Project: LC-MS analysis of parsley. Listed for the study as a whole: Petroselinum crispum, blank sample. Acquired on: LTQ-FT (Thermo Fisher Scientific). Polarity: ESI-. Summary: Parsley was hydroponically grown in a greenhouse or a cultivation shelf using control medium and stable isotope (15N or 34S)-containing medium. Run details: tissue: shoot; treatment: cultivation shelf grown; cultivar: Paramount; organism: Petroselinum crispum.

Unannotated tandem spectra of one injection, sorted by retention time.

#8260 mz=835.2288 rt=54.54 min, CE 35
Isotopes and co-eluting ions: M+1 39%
[791.256, 100]; [792.258, 5]

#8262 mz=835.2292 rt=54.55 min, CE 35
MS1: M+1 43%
[791.281, 100]; [792.339, 11]

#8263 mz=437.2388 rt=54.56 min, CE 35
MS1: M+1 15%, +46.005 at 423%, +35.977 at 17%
[305.210, 100]; [160.971, 15]; [158.858, 2]; [232.993, 2]; [392.340, 1]; [142.973, 1]

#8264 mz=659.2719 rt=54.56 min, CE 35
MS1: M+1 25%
[536.314, 100]; [627.274, 16]; [504.302, 13]; [641.244, 7]; [609.247, 5]; [629.409, 5]; [583.336, 4]; [615.452, 4]; [599.356, 2]; [565.364, 2]; [597.491, 2]; [508.298, 1]; [497.556, 1]; [495.714, 1]; [541.222, 1]; [563.522, 1]

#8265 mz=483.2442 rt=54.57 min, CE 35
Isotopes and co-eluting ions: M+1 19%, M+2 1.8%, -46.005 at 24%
[438.380, 100]; [437.328, 45]

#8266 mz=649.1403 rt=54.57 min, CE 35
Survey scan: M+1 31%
[473.372, 100]; [631.230, 35]; [474.377, 28]; [606.234, 23]; [632.278, 15]; [632.888, 12]; [614.603, 7]; [568.317, 7]; [605.362, 7]; [616.056, 6]; [509.294, 6]; [628.492, 5]; [588.321, 5]; [587.583, 4]; [517.585, 4]; [534.607, 4]; [563.015, 4]; [630.624, 3]; [355.187, 3]; [569.327, 3]; [457.099, 3]; [518.581, 3]; [467.234, 3]; [456.350, 3]; [461.373, 3]; [398.933, 2]; [561.172, 2]; [455.198, 2]; [589.360, 2]; [447.842, 2]; [464.394, 2]; [613.592, 2]; [307.024, 2]; [564.365, 2]; [491.484, 2]; [432.332, 2]

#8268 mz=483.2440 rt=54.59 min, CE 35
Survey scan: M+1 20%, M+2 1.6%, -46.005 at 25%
[437.264, 100]

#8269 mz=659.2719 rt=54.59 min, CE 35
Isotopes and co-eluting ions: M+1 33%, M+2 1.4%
[536.236, 100]; [627.355, 18]; [504.261, 10]; [641.409, 7]; [609.374, 5]; [629.401, 3]; [615.424, 3]; [583.416, 2]; [565.369, 1]

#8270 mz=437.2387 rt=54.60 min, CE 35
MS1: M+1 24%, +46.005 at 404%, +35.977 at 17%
[305.271, 100]; [160.977, 12]; [232.995, 3]; [293.084, 2]; [158.957, 1]; [315.217, 1]; [142.957, 1]

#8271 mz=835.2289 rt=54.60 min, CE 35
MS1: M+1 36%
[791.290, 100]; [792.191, 3]

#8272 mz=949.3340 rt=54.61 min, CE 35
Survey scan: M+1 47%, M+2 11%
[905.505, 100]; [904.830, 10]; [743.420, 2]; [545.391, 2]; [776.952, 2]; [931.458, 1]; [587.395, 1]; [605.325, 1]; [889.492, 1]; [917.401, 1]

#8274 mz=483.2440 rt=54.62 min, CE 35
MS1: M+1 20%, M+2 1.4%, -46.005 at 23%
[437.319, 100]

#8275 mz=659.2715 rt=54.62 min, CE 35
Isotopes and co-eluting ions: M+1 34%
[536.239, 100]; [627.290, 13]; [504.187, 9]; [641.320, 7]; [609.406, 5]; [615.362, 2]; [629.403, 2]; [496.568, 2]; [583.360, 2]; [565.258, 1]

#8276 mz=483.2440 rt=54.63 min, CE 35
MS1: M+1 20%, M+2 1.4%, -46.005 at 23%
[437.320, 100]; [438.373, 88]

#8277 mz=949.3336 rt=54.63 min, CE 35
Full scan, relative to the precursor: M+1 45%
[905.465, 100]; [904.703, 9]; [931.372, 4]; [743.318, 3]; [907.649, 2]; [605.442, 2]; [299.150, 2]; [917.638, 1]; [930.357, 1]; [865.035, 1]; [297.134, 1]; [887.339, 1]; [545.321, 1]; [823.238, 1]

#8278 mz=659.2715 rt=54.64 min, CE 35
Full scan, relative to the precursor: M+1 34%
[537.280, 100]; [536.362, 39]; [628.343, 27]; [642.368, 14]; [610.429, 7]; [505.293, 6]; [535.671, 5]; [504.356, 4]; [630.243, 4]; [616.317, 4]; [627.468, 4]; [598.296, 4]; [609.667, 3]; [566.219, 3]; [584.598, 2]; [641.183, 2]; [509.392, 1]; [599.598, 1]

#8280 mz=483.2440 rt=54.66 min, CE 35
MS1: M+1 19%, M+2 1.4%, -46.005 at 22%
[437.300, 100]

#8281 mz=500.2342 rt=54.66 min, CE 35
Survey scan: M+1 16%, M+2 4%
[453.707, 100]; [483.514, 33]; [481.530, 27]; [345.174, 26]; [462.150, 22]; [439.126, 18]; [457.234, 15]; [454.425, 14]; [482.470, 13]; [456.236, 12]; [455.553, 12]; [466.135, 12]; [424.190, 10]; [191.059, 9]; [213.195, 9]; [468.456, 9]; [282.266, 8]; [392.349, 7]; [287.047, 7]; [464.398, 6]; [342.414, 6]; [219.776, 6]; [428.395, 6]; [235.262, 6]; [268.224, 5]; [160.944, 5]; [477.278, 4]; [245.165, 4]; [243.111, 3]; [398.175, 3]; [308.306, 3]; [340.040, 3]; [359.263, 2]

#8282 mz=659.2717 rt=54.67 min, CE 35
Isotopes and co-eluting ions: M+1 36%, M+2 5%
[537.231, 100]; [628.290, 24]; [536.211, 22]; [642.348, 14]; [505.389, 10]; [610.405, 9]; [630.254, 7]; [584.330, 5]; [616.375, 5]; [627.535, 4]; [504.345, 3]; [641.431, 3]; [598.493, 3]; [497.388, 2]; [498.554, 1]; [609.455, 1]

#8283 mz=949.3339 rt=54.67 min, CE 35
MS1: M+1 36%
[905.361, 100]; [743.351, 6]; [931.458, 3]; [829.290, 2]; [889.380, 2]; [815.300, 1]; [916.254, 1]; [816.493, 1]; [917.344, 1]; [409.467, 1]; [424.232, 1]

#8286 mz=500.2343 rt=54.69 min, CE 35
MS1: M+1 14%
[481.319, 100]; [464.327, 60]; [482.335, 54]; [456.176, 40]; [453.249, 39]; [190.992, 24]; [452.530, 24]; [404.220, 24]; [306.253, 24]; [473.065, 21]; [382.238, 19]; [457.490, 18]; [345.905, 17]; [338.418, 15]; [468.291, 13]; [454.152, 13]; [202.950, 12]; [486.185, 11]; [344.389, 10]; [366.303, 10]; [199.166, 10]; [385.185, 10]; [360.144, 9]; [470.681, 9]; [463.484, 8]; [269.989, 8]; [361.080, 8]; [396.403, 7]; [319.342, 6]; [387.205, 6]; [377.252, 6]; [257.098, 6]; [400.104, 5]; [175.937, 5]; [369.056, 4]; [371.067, 4]

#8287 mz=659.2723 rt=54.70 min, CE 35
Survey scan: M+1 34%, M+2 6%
[537.332, 100]; [628.349, 39]; [536.223, 29]; [642.397, 15]; [610.266, 9]; [505.328, 9]; [584.339, 6]; [598.458, 5]; [566.232, 3]; [630.647, 3]; [504.252, 3]; [630.043, 2]; [641.654, 2]; [627.244, 2]; [616.511, 2]; [429.220, 1]; [600.540, 1]; [496.809, 1]; [509.419, 1]; [519.325, 1]; [614.500, 1]

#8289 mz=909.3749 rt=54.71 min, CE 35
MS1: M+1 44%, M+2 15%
[891.314, 100]; [865.327, 69]; [879.294, 68]; [471.149, 34]; [733.403, 29]; [763.973, 27]; [699.312, 21]; [873.492, 21]; [843.873, 20]; [744.533, 20]; [307.380, 19]; [765.262, 18]; [725.360, 15]; [886.899, 14]; [703.508, 14]; [823.804, 14]; [682.217, 13]; [493.287, 13]; [861.464, 13]; [715.058, 12]; [834.506, 11]; [429.442, 11]; [683.448, 11]; [818.383, 11]; [637.622, 10]; [791.630, 10]; [644.881, 10]; [289.137, 10]; [813.133, 10]; [874.840, 9]; [847.425, 9]; [749.422, 9]; [819.791, 8]; [855.366, 8]; [545.034, 8]; [590.095, 7]

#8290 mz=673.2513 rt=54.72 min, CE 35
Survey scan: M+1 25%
[641.364, 100]; [597.414, 93]; [629.348, 4]; [317.196, 2]; [555.407, 1]; [628.296, 1]; [600.237, 1]

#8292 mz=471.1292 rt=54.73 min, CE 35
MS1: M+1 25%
[307.183, 100]; [427.223, 55]; [325.183, 46]; [163.005, 16]; [145.000, 2]; [453.233, 2]

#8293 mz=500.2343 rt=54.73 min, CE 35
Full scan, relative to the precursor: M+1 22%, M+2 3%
[482.265, 100]; [455.950, 94]; [481.521, 86]; [315.340, 64]; [464.487, 55]; [364.258, 35]; [463.555, 30]; [287.050, 28]; [473.106, 26]; [366.310, 26]; [323.856, 21]; [435.033, 21]; [300.225, 20]; [270.142, 20]; [453.325, 18]; [387.430, 17]; [217.796, 16]; [472.064, 15]; [485.564, 14]; [457.343, 14]; [313.307, 12]; [164.991, 11]; [359.071, 10]; [469.412, 10]; [415.309, 9]; [437.140, 8]; [424.472, 8]; [346.069, 8]; [413.341, 7]; [340.651, 7]; [237.222, 7]; [326.134, 7]; [384.272, 7]; [259.134, 5]; [454.113, 4]; [404.318, 4]

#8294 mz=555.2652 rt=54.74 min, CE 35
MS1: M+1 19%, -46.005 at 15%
[537.321, 100]; [509.277, 88]; [527.231, 17]; [511.603, 16]; [437.681, 14]; [525.418, 13]; [398.955, 12]; [406.100, 12]; [469.338, 11]; [526.487, 11]; [391.244, 11]; [523.314, 10]; [351.402, 9]; [499.354, 9]; [483.311, 8]; [409.444, 8]; [169.120, 7]; [254.128, 7]; [247.016, 7]; [261.260, 7]; [315.120, 6]; [423.773, 6]; [329.352, 6]; [495.288, 6]; [297.300, 5]; [463.069, 5]; [521.182, 5]; [217.080, 5]; [457.380, 4]; [162.984, 4]; [513.383, 4]; [390.402, 4]; [224.248, 3]; [460.300, 3]; [382.974, 3]; [538.551, 3]

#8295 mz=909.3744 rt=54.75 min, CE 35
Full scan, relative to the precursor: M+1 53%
[891.468, 100]; [890.802, 50]; [879.485, 44]; [864.979, 32]; [563.361, 19]; [778.583, 19]; [861.364, 16]; [818.369, 12]; [547.339, 10]; [745.259, 9]; [600.346, 8]; [583.277, 8]; [775.147, 8]; [388.699, 8]; [667.411, 7]; [832.750, 7]; [545.184, 7]; [835.560, 7]; [565.153, 6]; [328.123, 6]; [539.627, 6]; [471.359, 6]; [683.523, 6]; [843.494, 6]; [430.387, 6]; [809.534, 5]; [866.838, 5]; [657.083, 5]; [269.236, 5]; [847.501, 5]; [490.795, 5]; [881.443, 4]; [660.194, 4]; [846.730, 4]; [867.452, 4]; [789.405, 4]

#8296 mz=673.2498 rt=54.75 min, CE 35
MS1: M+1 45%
[641.279, 100]; [597.333, 94]; [629.401, 5]; [555.289, 2]; [599.338, 1]

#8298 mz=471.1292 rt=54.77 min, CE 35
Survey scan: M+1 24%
[307.136, 100]; [427.304, 62]; [325.155, 40]; [163.087, 16]; [453.272, 3]; [145.022, 1]; [247.181, 1]

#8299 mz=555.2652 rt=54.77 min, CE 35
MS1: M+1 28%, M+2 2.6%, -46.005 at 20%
[509.387, 100]; [537.419, 47]; [511.301, 20]; [409.265, 15]; [406.849, 14]; [390.091, 13]; [531.576, 12]; [365.400, 12]; [439.005, 12]; [525.620, 8]; [179.072, 6]; [376.310, 6]; [287.307, 6]; [507.684, 6]; [467.245, 6]; [348.317, 6]; [475.244, 6]; [391.060, 5]; [393.031, 4]; [449.320, 4]; [465.145, 4]; [513.544, 4]; [519.320, 4]; [290.940, 3]; [341.262, 3]; [313.135, 3]; [459.205, 3]; [383.327, 3]; [422.158, 3]; [331.041, 2]; [484.697, 2]; [217.026, 2]; [512.489, 2]; [256.227, 2]; [277.140, 2]; [495.458, 2]

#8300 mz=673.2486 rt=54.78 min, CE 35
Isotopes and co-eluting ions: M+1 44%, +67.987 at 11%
[641.271, 100]; [597.313, 85]; [629.359, 5]; [555.338, 2]; [317.328, 2]

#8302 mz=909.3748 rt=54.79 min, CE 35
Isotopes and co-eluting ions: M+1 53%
[891.423, 100]; [865.548, 75]; [879.133, 73]; [601.331, 27]; [864.812, 27]; [449.226, 27]; [599.533, 26]; [471.078, 23]; [605.247, 21]; [731.466, 17]; [787.243, 16]; [683.616, 15]; [733.619, 14]; [861.659, 14]; [863.273, 14]; [859.651, 13]; [722.517, 13]; [814.405, 12]; [872.643, 12]; [545.583, 11]; [606.323, 10]; [810.646, 10]; [507.372, 10]; [272.214, 9]; [687.585, 9]; [562.950, 9]; [325.207, 8]; [521.330, 8]; [546.483, 8]; [350.375, 8]; [709.377, 7]; [893.040, 7]; [416.334, 7]; [775.362, 7]; [550.296, 6]; [821.633, 6]

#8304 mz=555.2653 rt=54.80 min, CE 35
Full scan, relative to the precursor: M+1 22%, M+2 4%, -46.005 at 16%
[509.275, 100]; [537.273, 7]; [371.168, 2]; [513.531, 2]; [527.756, 2]; [497.525, 2]; [507.804, 1]

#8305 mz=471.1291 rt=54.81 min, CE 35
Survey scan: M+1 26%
[307.144, 100]; [427.231, 60]; [325.183, 35]; [163.023, 14]; [453.247, 6]; [145.083, 2]; [424.853, 1]

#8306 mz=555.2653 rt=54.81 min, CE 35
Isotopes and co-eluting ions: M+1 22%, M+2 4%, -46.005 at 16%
[510.400, 100]; [493.386, 16]; [537.579, 10]; [235.167, 7]; [458.298, 7]; [404.285, 7]; [307.153, 6]; [409.398, 6]; [503.871, 6]; [437.150, 6]; [525.526, 4]; [538.867, 4]; [522.489, 4]; [341.226, 4]; [495.479, 4]; [511.840, 4]; [512.454, 3]; [325.201, 3]; [535.558, 3]; [436.257, 3]; [391.378, 3]; [256.100, 2]; [205.103, 2]; [269.251, 2]; [403.382, 2]; [469.188, 2]; [259.189, 2]; [355.104, 2]; [473.408, 2]; [513.373, 2]; [199.835, 1]; [344.162, 1]; [385.883, 1]; [475.519, 1]

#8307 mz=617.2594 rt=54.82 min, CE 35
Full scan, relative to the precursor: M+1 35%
[599.320, 100]; [581.371, 22]; [584.214, 12]; [555.409, 12]; [537.425, 9]; [306.123, 6]; [573.444, 5]; [563.436, 3]; [314.198, 3]; [269.272, 2]; [473.325, 2]; [569.401, 2]; [439.232, 2]; [428.244, 2]; [313.123, 1]; [587.445, 1]; [267.186, 1]; [572.370, 1]; [557.310, 1]; [566.360, 1]

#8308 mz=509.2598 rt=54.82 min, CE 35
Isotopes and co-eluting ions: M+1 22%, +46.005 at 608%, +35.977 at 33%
[421.224, 100]; [439.342, 11]; [377.209, 7]; [403.221, 7]; [347.262, 4]; [289.216, 3]; [307.264, 3]; [275.032, 3]; [233.032, 3]; [257.199, 2]; [490.210, 2]; [464.152, 2]; [463.443, 2]; [365.268, 1]; [465.403, 1]

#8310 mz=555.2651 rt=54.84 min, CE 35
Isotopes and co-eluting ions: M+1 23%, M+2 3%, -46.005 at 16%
[510.395, 100]; [509.737, 17]; [257.071, 12]; [469.188, 10]; [420.294, 10]; [513.627, 9]; [538.324, 9]; [471.378, 8]; [497.273, 8]; [403.171, 8]; [469.796, 8]; [494.670, 7]; [512.354, 7]; [540.421, 6]; [520.573, 6]; [480.117, 5]; [422.316, 5]; [236.149, 5]; [379.931, 5]; [529.382, 5]; [323.270, 4]; [449.483, 4]; [295.194, 3]; [279.171, 3]; [377.960, 3]; [410.288, 3]; [508.060, 3]; [525.622, 3]; [349.276, 2]; [339.079, 2]; [423.155, 2]; [453.901, 2]; [468.107, 2]; [539.546, 1]; [330.213, 1]; [184.174, 1]

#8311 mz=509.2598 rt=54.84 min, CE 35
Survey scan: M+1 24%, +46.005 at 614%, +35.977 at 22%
[421.236, 100]; [377.254, 10]; [439.350, 6]; [289.238, 6]; [274.963, 3]; [464.982, 3]; [403.221, 3]; [293.160, 3]; [347.322, 2]; [463.402, 2]; [307.257, 2]; [161.128, 2]; [490.207, 1]; [257.210, 1]; [185.063, 1]
